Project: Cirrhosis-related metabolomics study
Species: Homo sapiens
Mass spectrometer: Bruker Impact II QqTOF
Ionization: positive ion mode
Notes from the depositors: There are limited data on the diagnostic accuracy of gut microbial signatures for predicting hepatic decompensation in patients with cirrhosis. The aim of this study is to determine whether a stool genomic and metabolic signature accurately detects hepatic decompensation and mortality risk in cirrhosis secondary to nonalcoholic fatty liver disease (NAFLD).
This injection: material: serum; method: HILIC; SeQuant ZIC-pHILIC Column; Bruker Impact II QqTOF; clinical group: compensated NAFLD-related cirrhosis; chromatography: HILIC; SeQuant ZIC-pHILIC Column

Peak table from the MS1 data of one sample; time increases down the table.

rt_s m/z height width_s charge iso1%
146 117.091 2.2e3 24 - -
146 832.576 2.0e3 44 - -
146 788.054 1.8e3 29 - -
146 738.012 1.7e3 38 - -
149 446.294 2.2e3 15 - -
149 500.304 1.9e3 21 - -
149 715.902 1.5e3 21 - -
149 724.908 1.5e3 122 - -
149 814.315 1.4e3 65 - -
152 461.274 1.7e3 23 - -
152 564.361 1.7e3 12 - -
152 710.103 1.6e3 26 - -
152 846.842 1.4e3 32 - -
152 861.099 1.3e3 26 - -
155 718.906 1.6e3 122 - -
158 520.332 2.4e3 15 - -
158 442.161 1.7e3 12 - -
158 835.340 1.3e3 26 - -
158 882.613 1.1e3 23 - -
161 474.292 2.3e3 15 - -
161 157.085 2.2e3 15 - -
161 144.101 2.2e3 12 - -
161 756.527 1.8e3 121 - -
161 710.301 1.8e3 124 - -
161 139.075 1.5e3 26 - -
161 408.311 1.5e3 17 - -
161 213.148 1.4e3 35 - -
161 704.299 1.3e3 119 - -
161 747.728 1.1e3 44 - -
164 173.117 2.1e3 32 - -
164 518.320 1.5e3 14 - -
164 730.714 1.5e3 79 - -
164 715.708 1.3e3 56 - -
164 760.526 1.3e3 56 - -
164 774.147 1.2e3 12 - -
164 701.097 1.2e3 47 - -
164 357.205 1.1e3 23 - -
166 223.097 2.2e3 18 - -
166 391.286 1.9e3 23 - -
166 327.202 1.4e3 12 - -
